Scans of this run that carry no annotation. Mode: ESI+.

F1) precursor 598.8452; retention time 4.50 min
large (>15%)	110.072 / 120.079 / 129.103 / 136.076 / 143.115 / 147.111 / 155.082 / 157.133 / 159.079 / 159.110 / 169.097 / 175.116 / 183.111 / 184.151 / 185.129 / 201.122 / 211.143 / 215.138 / 229.117 / 242.149 / 245.077 / 258.146 / 300.155 / 342.131 / 427.220 / 455.206 / 456.210 / 568.308

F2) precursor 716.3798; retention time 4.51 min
large (>15%)	110.072 / 120.080 / 136.076 / 157.131 / 183.148 / 185.130 / 201.124 / 215.136 / 217.087 / 231.060 / 235.117 / 240.134 / 242.113 / 261.157 / 292.144 / 299.168 / 300.147 / 344.144 / 373.133 / 415.181 / 458.226 / 486.219 / 487.219 / 505.302 / 599.305 / 656.349 / 711.672 / 716.384

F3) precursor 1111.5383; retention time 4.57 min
large (>15%)	445.243 / 980.446 / 1111.541
small (<15%)	120.082 / 276.136 / 297.116 / 300.154 / 333.156 / 368.163 / 410.208 / 428.216 / 446.241 / 518.239 / 592.304 / 622.286 / 632.304 / 649.333 / 667.304 / 684.338 / 767.374 / 795.370 / 812.388 / 813.402 / 892.392 / 909.407 / 963.409 / 964.410 / 981.448

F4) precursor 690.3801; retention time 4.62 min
large (>15%)	120.080 / 129.103 / 136.077 / 159.112 / 187.107 / 207.112 / 215.136 / 226.119 / 226.153 / 235.105 / 243.134 / 244.129 / 244.166 / 245.168 / 277.119 / 316.163 / 364.149 / 447.226 / 462.233 / 463.217 / 561.308 / 597.330 / 674.392 / 690.382
small (<15%)	217.137 / 284.114 / 435.227 / 471.330

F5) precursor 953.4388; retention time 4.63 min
large (>15%)	244.165 / 913.460 / 913.963 / 914.462 / 914.962
small (<15%)	129.102 / 136.076 / 147.113 / 226.154 / 245.167 / 343.236 / 479.258 / 610.806 / 662.307 / 915.467

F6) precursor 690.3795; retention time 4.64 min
large (>15%)	120.080 / 121.085 / 129.102 / 159.111 / 169.096 / 187.108 / 197.126 / 207.114 / 215.139 / 226.116 / 226.153 / 235.107 / 244.131 / 244.165 / 261.158 / 277.117 / 334.138 / 334.169 / 364.150 / 390.202 / 414.230 / 462.227 / 561.302 / 576.302 / 597.333 / 597.829 / 674.381 / 690.382

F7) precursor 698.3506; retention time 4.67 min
large (>15%)	120.080 / 129.102 / 136.076 / 157.061 / 159.091 / 171.110 / 173.127 / 175.072 / 183.112 / 183.148 / 184.113 / 185.091 / 185.126 / 185.162 / 187.109 / 197.130 / 201.120 / 213.088 / 213.160 / 215.140 / 226.118 / 243.138 / 260.121 / 271.178 / 416.155 / 431.201 / 501.252 / 570.279

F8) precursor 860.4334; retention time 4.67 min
large (>15%)	120.078 / 129.104 / 185.093 / 201.125 / 213.086 / 218.148 / 226.154 / 229.118 / 312.156 / 370.204 / 415.185 / 426.196 / 430.229 / 487.250 / 569.268 / 577.784 / 578.287 / 578.789 / 616.293 / 617.288 / 627.320 / 663.340 / 663.834 / 664.333 / 712.872 / 729.372 / 812.413 / 843.419

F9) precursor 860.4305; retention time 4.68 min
large (>15%)	185.091 / 186.083 / 201.124 / 213.087 / 218.152 / 226.156 / 228.132 / 229.116 / 300.160 / 312.154 / 333.173 / 344.142 / 415.183 / 426.198 / 430.232 / 487.249 / 514.248 / 539.278 / 577.788 / 578.286 / 578.792 / 616.293 / 663.329 / 663.836 / 725.378 / 729.375 / 812.416 / 843.422

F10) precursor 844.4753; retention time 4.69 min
large (>15%)	173.128 / 183.145 / 201.087 / 201.120 / 212.105 / 217.133 / 226.114 / 230.108 / 244.133 / 273.162 / 283.137 / 301.151 / 302.150 / 314.167 / 357.213 / 369.215 / 397.204 / 414.229 / 415.223 / 467.261 / 468.240 / 485.272 / 614.306 / 727.403 / 728.379 / 730.362 / 826.473 / 844.471

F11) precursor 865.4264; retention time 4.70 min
large (>15%)	110.074 / 126.054 / 129.103 / 145.056 / 155.080 / 185.128 / 186.131 / 215.138 / 229.118 / 230.113 / 245.139 / 264.108 / 298.174 / 300.155 / 327.130 / 344.145 / 357.193 / 432.166 / 447.219 / 456.201 / 487.261 / 528.269 / 556.309 / 562.245 / 624.745 / 734.336 / 746.371 / 865.429

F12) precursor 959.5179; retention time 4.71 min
large (>15%)	136.075 / 244.165 / 245.166 / 290.114 / 336.118 / 462.159 / 480.171 / 593.252 / 650.274 / 707.301 / 887.501 / 959.520
small (<15%)	147.110 / 313.151 / 357.244 / 365.144 / 421.204 / 423.148 / 430.225 / 434.166 / 458.295 / 548.234 / 565.256 / 575.245 / 594.264 / 626.349 / 632.267 / 888.523

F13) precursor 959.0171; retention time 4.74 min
large (>15%)	136.075 / 244.165 / 245.168 / 290.112 / 336.117 / 458.295 / 462.157 / 480.169 / 650.278 / 707.302 / 955.540 / 956.550 / 959.015
small (<15%)	183.147 / 226.154 / 286.135 / 357.246 / 405.140 / 421.211 / 481.186 / 519.192 / 565.258 / 575.246 / 576.245 / 593.258 / 594.246 / 708.304 / 887.507

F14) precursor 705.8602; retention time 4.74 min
large (>15%)	127.085 / 129.102 / 130.086 / 136.075 / 147.112 / 155.080 / 169.133 / 199.106 / 201.121 / 211.144 / 227.102 / 229.117 / 243.128 / 256.127 / 281.124 / 284.122 / 311.168 / 312.154 / 358.206 / 383.165 / 384.151 / 401.180 / 402.177 / 426.197 / 597.292 / 647.346 / 665.669 / 694.317

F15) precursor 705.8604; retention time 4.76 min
large (>15%)	127.089 / 129.102 / 130.087 / 136.075 / 147.114 / 155.080 / 159.074 / 169.132 / 181.099 / 183.151 / 199.104 / 201.120 / 212.103 / 227.103 / 228.130 / 260.195 / 284.128 / 292.132 / 292.161 / 312.155 / 369.175 / 370.212 / 383.169 / 384.153 / 401.182 / 402.175 / 552.237 / 694.315

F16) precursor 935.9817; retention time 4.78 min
large (>15%)	129.102 / 147.112 / 159.075 / 200.138 / 201.125 / 228.132 / 256.127 / 326.171 / 410.240 / 464.190 / 549.294 / 927.461 / 935.976
small (<15%)	169.140 / 187.106 / 197.131 / 329.178 / 339.205 / 353.184 / 399.263 / 425.210 / 444.219 / 577.286 / 613.334 / 631.252 / 692.339 / 732.320 / 759.362

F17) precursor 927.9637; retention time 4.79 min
large (>15%)	120.080 / 121.084 / 173.056 / 201.120 / 249.124 / 277.117 / 288.083 / 288.201 / 392.149 / 399.116 / 401.169 / 426.252 / 518.184 / 525.298 / 564.188 / 586.369 / 613.252 / 631.240 / 649.278 / 673.390 / 674.404 / 677.281 / 706.315 / 778.321 / 801.454 / 802.455 / 919.453 / 927.958

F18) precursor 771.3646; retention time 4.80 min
large (>15%)	120.081 / 129.102 / 136.074 / 147.112 / 155.080 / 159.089 / 173.091 / 173.128 / 175.117 / 199.179 / 201.118 / 245.078 / 302.150 / 316.150 / 355.197 / 423.226 / 502.274 / 648.373 / 649.371 / 658.283 / 658.785 / 659.280 / 662.316 / 744.046 / 744.384 / 744.716 / 745.044 / 745.401

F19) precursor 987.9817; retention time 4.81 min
large (>15%)	173.128 / 201.123 / 229.118 / 272.171 / 314.207 / 330.164 / 403.212 / 429.236 / 530.282 / 531.271 / 532.274 / 646.296 / 759.380 / 760.384 / 887.429 / 987.983
small (<15%)	175.118 / 216.100 / 217.084 / 255.147 / 273.172 / 513.231 / 514.242 / 644.321 / 647.303 / 731.356 / 978.963 / 979.476

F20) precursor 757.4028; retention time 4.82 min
large (>15%)	129.102 / 174.057 / 175.119 / 289.084 / 346.106 / 347.109 / 431.193 / 459.190 / 478.780 / 757.401
small (<15%)	120.081 / 146.063 / 173.057 / 201.123 / 213.087 / 258.144 / 286.140 / 290.086 / 326.165 / 348.098 / 413.188 / 460.191 / 479.275 / 528.316 / 631.381 / 632.382 / 744.467 / 745.471

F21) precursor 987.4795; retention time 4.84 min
large (>15%)	120.082 / 173.128 / 201.123 / 217.082 / 272.171 / 273.169 / 312.153 / 314.206 / 330.162 / 403.216 / 444.214 / 496.206 / 531.273 / 646.311 / 647.292 / 759.372 / 760.382 / 887.430 / 987.485
small (<15%)	174.130 / 513.232 / 514.259 / 626.317 / 644.320 / 714.337 / 827.409 / 844.421 / 878.905

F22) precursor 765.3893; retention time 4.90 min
large (>15%)	110.072 / 120.082 / 129.101 / 136.075 / 171.149 / 173.125 / 175.120 / 181.092 / 183.120 / 199.144 / 213.087 / 215.137 / 217.126 / 227.104 / 228.133 / 243.134 / 244.138 / 247.136 / 263.135 / 300.153 / 326.172 / 426.237 / 429.271 / 435.216 / 439.183 / 707.383 / 740.376 / 765.397

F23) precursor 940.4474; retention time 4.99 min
large (>15%)	120.079 / 129.102 / 141.067 / 187.069 / 216.094 / 217.081 / 226.117 / 226.152 / 244.133 / 277.114 / 318.110 / 331.160 / 376.186 / 462.272 / 474.279 / 502.259 / 534.190 / 560.258 / 644.358 / 644.844 / 645.348 / 663.242 / 680.309 / 687.355 / 702.285 / 766.703 / 768.368 / 940.453

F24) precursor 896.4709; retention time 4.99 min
large (>15%)	136.076 / 185.169 / 199.180 / 215.140 / 227.176 / 233.128 / 243.132 / 244.142 / 261.121 / 263.140 / 326.243 / 327.244 / 360.192 / 402.193 / 480.279 / 491.285 / 492.295 / 502.260 / 523.245 / 588.372 / 637.863 / 638.371 / 654.345 / 687.357 / 688.353 / 765.368 / 850.418 / 851.430

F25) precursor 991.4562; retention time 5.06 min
large (>15%)	120.082 / 136.074 / 186.122 / 235.106 / 283.143 / 285.151 / 311.141 / 389.210 / 407.153 / 426.168 / 462.262 / 480.275 / 481.267 / 498.296 / 513.198 / 520.255 / 521.246 / 529.208 / 605.252 / 676.293 / 677.301 / 704.380 / 789.380 / 790.380 / 791.403 / 832.280 / 902.442 / 991.458

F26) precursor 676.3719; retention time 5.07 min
large (>15%)	112.088 / 120.079 / 130.051 / 136.077 / 155.079 / 166.082 / 167.113 / 169.097 / 173.130 / 175.120 / 177.126 / 187.068 / 195.113 / 197.133 / 199.144 / 233.127 / 261.120 / 344.159 / 358.179 / 362.174 / 363.174 / 418.225 / 441.209 / 462.263 / 475.258 / 552.808 / 580.795 / 676.378

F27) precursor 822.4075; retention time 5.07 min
large (>15%)	173.127 / 174.055 / 201.120 / 279.128 / 280.166 / 303.097 / 355.267 / 394.209 / 418.127 / 480.281 / 481.277 / 493.286 / 516.180 / 517.196 / 518.226 / 529.247 / 536.201 / 553.202 / 554.252 / 560.802 / 610.322 / 640.371 / 663.347 / 668.372 / 668.872 / 719.387 / 776.428 / 822.409

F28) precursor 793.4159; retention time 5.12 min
large (>15%)	126.021 / 148.004 / 337.251 / 355.261 / 462.264 / 463.268 / 480.275 / 481.279 / 482.273 / 498.286 / 500.212 / 501.215 / 502.250 / 518.223 / 519.222 / 520.265 / 536.236 / 538.276
small (<15%)	136.075 / 159.117 / 173.131 / 199.153 / 208.062 / 319.240 / 464.266 / 484.244 / 537.233 / 539.278

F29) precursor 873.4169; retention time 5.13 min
large (>15%)	231.058 / 388.098 / 473.189 / 501.180 / 502.182 / 572.218 / 573.223 / 643.255 / 644.256 / 756.331
small (<15%)	126.022 / 148.003 / 158.044 / 185.129 / 256.169 / 273.072 / 342.093 / 360.102 / 389.101 / 455.171 / 462.267 / 474.188 / 480.273 / 481.266 / 483.167 / 555.214 / 574.220 / 757.336

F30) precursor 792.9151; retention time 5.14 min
large (>15%)	126.021 / 148.003 / 208.062 / 319.244 / 337.250 / 355.259 / 462.266 / 463.269 / 480.276 / 481.279 / 500.212 / 501.213 / 502.258 / 503.262 / 518.222 / 520.262 / 536.240 / 537.244 / 538.274
small (<15%)	149.131 / 155.087 / 338.251 / 354.165 / 464.273 / 484.247 / 519.226 / 623.299 / 643.232

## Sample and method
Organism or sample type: Mus musculus
MS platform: maXis
Preparation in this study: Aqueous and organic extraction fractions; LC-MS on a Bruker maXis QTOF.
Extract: aqueous
Data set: Mouse dataset
